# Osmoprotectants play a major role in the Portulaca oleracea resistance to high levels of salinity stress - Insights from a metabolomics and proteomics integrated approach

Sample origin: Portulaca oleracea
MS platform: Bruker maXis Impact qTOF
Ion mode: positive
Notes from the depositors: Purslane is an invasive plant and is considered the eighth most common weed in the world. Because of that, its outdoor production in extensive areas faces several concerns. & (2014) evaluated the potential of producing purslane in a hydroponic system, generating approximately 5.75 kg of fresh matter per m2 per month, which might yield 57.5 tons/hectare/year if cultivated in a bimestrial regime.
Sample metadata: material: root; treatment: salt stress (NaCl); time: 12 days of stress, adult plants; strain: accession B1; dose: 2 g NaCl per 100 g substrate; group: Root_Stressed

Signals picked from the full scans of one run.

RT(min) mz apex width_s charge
9.97 294.9 3.0e3 4 -
10.01 323.1 3.1e3 3 -
10.01 371.3 3.1e3 2 -
10.06 623.5 3.5e3 9 1
10.06 371.3 2.8e3 2 -
10.06 323.1 2.7e3 2 -
10.07 294.9 3.1e3 2 -
10.07 601.5 6.3e3 19 -
10.11 323.1 3.2e3 3 -
10.12 294.9 2.7e3 3 -
10.13 587.5 3.7e3 11 -
10.19 323.1 2.7e3 2 -
10.21 371.3 3.0e3 5 -
10.29 323.1 3.1e3 7 -
10.32 323.1 3.0e3 9 -
10.33 371.3 3.3e3 6 -
10.37 294.9 2.8e3 6 -
10.38 371.3 3.1e3 7 -
10.41 371.2 3.0e3 3 -
10.46 323.1 2.9e3 12 -
10.48 371.3 2.8e3 2 -
10.54 371.3 3.1e3 6 -
10.56 922.0 3.6e3 26 -
10.61 371.3 2.8e3 3 -
10.67 371.3 2.8e3 6 -
10.67 294.9 2.7e3 8 -
10.71 323.1 3.4e3 6 -
10.76 294.9 2.9e3 5 -
10.83 622.0 3.3e3 43 -
10.91 371.3 3.3e3 12 -
10.91 323.1 2.8e3 3 -
10.92 294.9 3.6e3 11 -
10.95 837.7 3.1e3 17 1
10.98 379.0 2.9e3 2 -
10.99 922.0 4.1e3 6 -
10.99 853.6 2.9e3 17 1
11.00 471.8 5.0e3 3 -
11.00 1222.0 3.4e3 4 1
11.00 489.8 3.2e3 4 -
11.02 371.3 2.8e3 3 -
11.04 323.1 3.0e3 4 1
11.07 294.9 3.1e3 2 -
11.10 323.1 2.7e3 3 -
11.11 371.3 3.6e3 4 -
11.16 371.3 3.0e3 4 -
11.18 294.9 3.1e3 14 -
11.22 323.2 2.9e3 5 -
11.23 371.3 2.9e3 2 -
11.26 371.3 3.1e3 4 -
11.28 305.1 6.6e3 96 -
11.29 585.4 6.5e3 42 -
11.30 323.1 3.2e3 2 -
11.35 323.1 2.7e3 4 -
11.38 371.3 3.3e3 5 -
11.48 429.2 4.7e3 86 -
11.50 323.1 3.2e3 3 -
11.52 371.3 2.9e3 2 -
11.68 371.3 3.1e3 4 -
11.75 294.9 3.0e3 5 -
11.79 470.5 2.7e3 17 -
11.80 323.1 3.1e3 4 -
11.84 371.3 3.4e3 11 -
11.88 294.9 3.7e3 7 -
11.90 323.1 2.8e3 4 -
11.95 323.1 2.8e3 3 -
11.96 294.9 2.8e3 3 -
11.99 294.9 2.8e3 4 -
12.00 371.3 3.2e3 2 -
12.01 323.1 3.1e3 3 -
12.03 447.3 4.1e3 63 -
12.06 323.1 2.8e3 3 -
12.08 371.3 2.8e3 2 -
12.09 585.4 5.6e3 51 -
12.10 323.1 3.0e3 4 -
12.10 873.6 2.9e3 15 1
12.14 871.6 1.3e4 18 -
12.16 872.6 9.7e3 16 -
12.20 371.3 3.1e3 4 -
12.23 622.0 3.5e3 105 -
12.26 323.1 3.1e3 9 -
12.29 371.3 3.1e3 10 -
12.34 323.1 3.3e3 3 -
12.40 371.3 3.3e3 5 -
12.42 323.1 2.8e3 6 -
12.54 323.2 2.7e3 2 -
12.56 323.1 3.2e3 4 1
12.58 371.3 3.1e3 4 -
12.60 294.9 3.0e3 5 -
12.64 323.1 2.7e3 4 -
12.68 371.2 2.8e3 2 -
12.70 371.3 3.3e3 2 -
12.73 323.1 3.0e3 4 -
12.74 585.4 5.6e3 19 -
12.75 371.3 3.0e3 2 -
12.75 471.8 3.1e3 2 -
12.75 489.8 2.9e3 3 -
12.79 323.1 3.2e3 3 -
12.86 371.3 3.1e3 2 -
12.90 323.1 3.6e3 7 -
12.95 371.3 3.2e3 3 -
12.96 323.1 3.3e3 10 -
12.99 371.3 3.2e3 7 -
12.99 294.9 2.8e3 4 -
13.09 371.3 3.7e3 9 -
13.12 323.1 2.9e3 3 -
13.14 429.2 4.2e3 90 -
13.15 585.4 5.6e3 35 -
13.15 294.9 2.7e3 8 -
13.16 323.1 3.0e3 2 -
13.19 323.1 3.4e3 2 -
13.20 371.2 3.9e3 2 -
13.24 323.0 2.9e3 3 1
13.24 471.8 4.7e3 3 -
13.24 379.0 3.8e3 2 -
13.24 489.8 3.1e3 2 -
13.30 471.8 3.0e3 2 -
13.39 338.3 3.9e3 775 -
13.44 447.3 4.3e3 139 -
13.44 371.3 3.7e3 14 -
13.46 294.9 2.8e3 4 -
13.52 922.0 4.7e3 65 -
13.52 1222.0 4.4e3 5 1
13.52 471.8 4.2e3 2 -
13.56 409.4 2.8e3 4 -
13.59 675.5 4.3e3 10 -
13.59 371.3 3.5e3 7 -
13.59 323.1 2.9e3 2 -
13.63 409.4 3.0e3 5 -
13.65 892.7 3.8e3 13 -
13.66 913.7 2.9e3 14 -
13.69 893.7 2.7e3 14 1
13.69 409.4 3.1e3 3 1
13.71 675.5 4.9e3 4 1
13.71 371.3 3.3e3 4 -
13.72 659.6 3.5e3 15 1
13.73 323.1 3.3e3 9 -
13.75 323.1 4.1e3 3 -
13.77 305.1 6.6e3 26 -
13.77 675.6 2.8e3 3 -
13.79 585.4 5.4e3 101 -
13.79 294.9 3.2e3 16 -
13.81 323.2 3.1e3 7 -
13.89 371.3 3.2e3 2 -
13.93 471.8 3.3e3 6 -
13.94 371.3 3.6e3 6 -
13.94 429.2 3.5e3 57 -
13.99 622.0 3.2e3 102 -
14.01 323.1 3.3e3 5 -
14.05 305.1 6.7e3 11 -
14.08 922.0 3.7e3 56 -
14.08 371.3 3.4e3 5 -
14.10 323.1 3.6e3 5 -
14.18 323.1 3.3e3 5 -
14.20 371.3 3.7e3 4 -
14.25 305.1 7.3e3 31 -
14.25 371.3 3.3e3 4 -
14.25 323.1 3.1e3 6 -
14.27 747.6 3.3e3 8 -
14.30 747.6 3.7e3 6 1
14.31 726.7 3.8e3 13 -
14.33 731.7 3.0e3 12 1
14.36 323.1 3.2e3 4 -
14.43 294.9 3.0e3 10 -
14.44 323.1 3.0e3 2 -
14.46 894.8 3.6e3 4 -
14.47 323.1 3.2e3 2 -
14.48 868.7 6.3e3 6 -
14.49 371.3 3.8e3 5 -
14.49 890.7 3.2e3 12 -
14.52 371.3 3.6e3 2 -
14.53 889.7 5.0e3 13 -
14.54 873.7 3.4e3 12 1
14.54 323.1 3.3e3 5 -
14.55 868.7 7.1e3 5 1
14.55 289.2 2.8e3 149 -
14.57 894.8 5.8e3 3 -
14.59 916.7 2.8e3 13 1
14.60 894.8 6.7e3 1 1
14.62 915.7 4.6e3 12 -
14.63 894.8 6.5e3 5 -
14.63 371.3 3.8e3 8 -
14.68 323.1 3.4e3 9 -
14.74 323.1 3.2e3 2 -
14.76 397.4 3.5e3 3 -
14.81 397.4 3.6e3 2 -
14.81 323.1 2.8e3 1 -
14.82 371.3 4.4e3 10 -
14.84 305.0 5.0e3 2 -
14.85 397.4 3.4e3 4 -
14.88 716.6 3.6e3 32 -
14.88 371.3 3.4e3 2 -
14.90 715.6 5.4e3 37 -
14.90 323.1 4.0e3 8 -
14.90 699.6 3.2e3 38 1
14.90 429.2 3.0e3 11 -
14.91 371.3 3.1e3 2 -
14.98 397.4 4.1e3 9 -
14.98 323.1 3.9e3 2 -
14.98 694.7 3.7e3 34 -
15.07 371.3 3.2e3 8 -
15.10 371.3 3.8e3 2 -
15.10 323.1 3.3e3 8 -
15.13 585.4 4.9e3 44 -
15.13 397.4 3.5e3 4 -
15.16 548.4 3.4e3 371 -
15.18 371.3 4.0e3 5 -
15.18 397.4 3.0e3 2 -
15.18 429.2 3.4e3 28 -
15.20 305.1 7.2e3 28 -
15.22 323.1 3.2e3 6 -
15.24 875.7 3.1e3 2 -
15.25 922.0 3.1e3 32 -
15.28 371.3 4.3e3 10 -
15.28 703.6 2.9e3 14 -
15.28 409.4 2.7e3 5 1
15.31 413.3 4.6e3 52 -
15.38 891.7 1.2e4 11 1
15.39 870.8 2.1e4 12 1
15.39 323.1 3.5e3 3 -
15.40 875.7 6.0e3 11 1
15.41 305.1 7.4e3 8 -
15.41 371.3 4.0e3 7 -
15.44 896.8 5.9e3 12 1
15.44 917.7 4.2e3 11 1
15.44 447.3 3.8e3 64 -
15.44 323.1 3.2e3 4 -
15.52 305.1 7.2e3 11 -
15.52 759.7 5.7e3 5 -
15.53 323.1 4.1e3 4 -
15.58 371.3 3.9e3 4 -
15.58 307.2 3.0e3 10 -
15.61 447.3 3.8e3 64 -
15.62 759.7 8.0e3 7 1
15.62 754.7 9.7e3 12 1
15.63 775.7 9.2e3 12 1
15.64 371.3 3.3e3 2 -
15.69 371.3 3.8e3 4 -
15.70 305.1 7.7e3 4 -
15.72 305.1 6.9e3 11 -
15.76 371.3 3.5e3 7 -
15.77 305.1 5.7e3 2 -
15.77 323.1 4.0e3 5 -
15.87 323.1 3.6e3 2 -
15.87 371.3 4.5e3 2 -
15.89 429.2 3.0e3 28 -
15.91 323.1 3.6e3 3 -
15.92 371.3 3.5e3 2 -
15.94 922.0 3.3e3 33 -
15.95 585.4 4.6e3 150 -
15.95 323.1 4.1e3 4 -
15.97 371.3 3.8e3 4 -
16.00 846.8 6.4e3 3 -
16.03 371.3 4.9e3 2 -
16.03 867.7 4.3e3 5 -
16.05 305.1 7.6e3 10 -
16.06 868.7 2.9e3 10 -
16.07 547.4 7.7e3 187 -
16.07 371.3 4.1e3 2 1
16.07 787.6 3.4e3 10 1
16.08 766.6 5.1e3 11 1
16.08 323.1 3.4e3 8 -
16.10 305.1 7.0e3 4 -
16.10 874.8 4.8e3 9 -
16.10 371.3 3.7e3 5 -
16.10 622.0 3.6e3 106 1
16.10 922.0 3.3e3 7 -
16.11 846.8 8.8e3 9 1
16.11 867.7 4.3e3 8 -
16.11 851.7 2.8e3 13 1
16.13 872.8 2.2e4 12 1
16.13 877.7 8.1e3 11 1
16.13 880.7 4.2e3 11 1
16.13 922.0 2.9e3 2 -
16.14 893.7 1.2e4 12 1
16.16 305.1 6.7e3 4 -
16.17 429.2 2.8e3 56 -
16.22 371.3 4.0e3 3 -
16.25 371.3 3.8e3 2 -
16.27 323.1 3.3e3 9 -
16.29 305.1 7.5e3 41 -
16.30 371.3 4.1e3 5 -
16.41 323.1 2.9e3 2 -
16.44 371.3 4.0e3 2 -
16.45 922.0 3.0e3 19 -
16.47 323.1 3.1e3 4 -
16.49 371.3 3.8e3 6 -
16.51 898.8 6.3e3 11 1
16.51 919.7 3.5e3 14 -
16.54 323.1 3.3e3 3 -
16.57 323.1 3.3e3 3 -
16.57 822.8 2.8e3 24 1
16.58 922.0 3.8e3 15 -
16.61 323.1 3.3e3 2 -
16.71 782.8 7.4e3 11 1
16.71 787.7 5.7e3 11 1
16.72 803.7 6.0e3 12 1
16.75 922.0 3.1e3 2 -
16.76 371.3 3.6e3 10 -
16.77 323.1 3.7e3 4 -
16.81 848.8 1.8e4 12 1
16.81 874.8 5.5e3 2 -
16.81 854.7 3.4e3 13 -
16.82 869.7 9.0e3 12 1
16.82 874.8 7.6e3 6 -
16.83 896.7 2.8e3 5 1
16.84 853.7 6.0e3 12 -
16.85 323.1 3.2e3 5 -
16.86 922.0 3.1e3 20 1
16.88 879.7 2.7e3 12 -
16.89 371.3 3.6e3 2 -
16.91 895.7 4.6e3 13 1
16.92 874.8 8.8e3 5 1
16.94 323.1 3.1e3 5 -
16.95 874.8 8.2e3 5 1
16.97 323.1 3.9e3 4 -
17.01 305.1 6.9e3 11 -
17.01 371.3 3.8e3 3 -
17.07 323.1 3.5e3 3 -
17.07 429.2 2.8e3 48 -
17.11 305.1 5.9e3 4 -
17.11 413.3 3.9e3 51 -
17.13 371.3 4.1e3 3 -
17.16 305.1 6.0e3 2 -
17.17 874.8 3.5e3 4 -
17.20 371.3 3.6e3 2 -
17.20 874.8 3.3e3 6 -
17.21 323.1 4.3e3 4 -
17.21 921.7 3.9e3 14 1
17.22 922.0 3.4e3 10 1
17.23 900.8 5.9e3 15 1
17.23 874.9 3.0e3 2 -
17.25 371.3 4.4e3 4 -
17.25 323.1 3.1e3 2 -
17.31 323.1 3.3e3 3 -
17.33 371.3 4.0e3 3 -
17.36 323.1 3.8e3 4 -
17.39 371.3 3.6e3 3 -
17.43 323.1 3.7e3 4 -
17.43 294.9 2.8e3 11 -
17.45 922.0 3.4e3 12 1
17.53 323.1 3.2e3 2 -
17.54 922.0 3.2e3 7 -
17.56 323.1 3.8e3 4 -
17.58 371.3 4.0e3 2 -
17.61 824.8 3.5e3 21 -
17.63 371.3 4.3e3 2 -
17.63 447.3 3.9e3 127 -
17.63 922.0 3.8e3 5 -
17.64 871.7 3.3e3 12 1
17.67 371.3 5.7e3 6 -
17.67 850.8 5.4e3 14 1
17.67 323.1 3.2e3 6 -
17.71 922.0 3.0e3 4 -
17.75 810.8 2.8e3 5 1
17.76 323.1 3.1e3 5 1
17.76 897.7 2.8e3 3 -
17.78 922.0 3.2e3 2 -
17.80 810.8 3.6e3 8 1
17.81 371.3 4.0e3 3 -
17.83 323.1 4.4e3 3 -
17.84 897.7 3.9e3 5 -
17.88 898.7 3.0e3 19 1
17.91 371.3 3.9e3 4 -
17.91 305.1 7.7e3 14 -
17.91 897.7 4.7e3 4 -
17.91 323.1 3.4e3 6 -
17.94 876.8 8.0e3 19 1
17.94 547.4 6.6e3 24 -
17.95 371.3 4.7e3 2 -
17.95 897.7 4.1e3 4 -
17.95 902.8 3.3e3 18 -
17.96 922.0 3.1e3 11 -
17.99 371.3 4.9e3 3 1
18.00 922.0 3.3e3 2 -
18.01 305.1 7.4e3 2 -
18.02 435.3 3.9e3 52 -
18.02 323.1 3.9e3 7 -
18.04 294.9 2.8e3 6 -
18.09 371.3 4.2e3 4 -
18.11 323.1 3.7e3 4 -
18.12 371.2 3.0e3 2 -
18.13 622.0 3.4e3 138 -
18.14 371.3 4.3e3 2 -
18.15 323.1 2.8e3 3 -
18.16 294.9 3.0e3 10 -
18.19 371.3 3.8e3 12 -
18.48 471.8 2.9e3 4 -
18.65 471.8 2.7e3 4 -
18.84 305.1 3.0e3 29 -
18.93 489.8 3.8e3 2 -
19.00 489.8 3.3e3 2 -
19.02 471.8 3.4e3 4 -
19.13 922.0 2.8e3 77 -
19.65 371.3 2.7e3 9 -
19.91 371.3 2.8e3 3 -
19.97 371.3 2.7e3 4 -
20.03 294.9 2.9e3 36 -
20.04 371.3 2.7e3 2 -
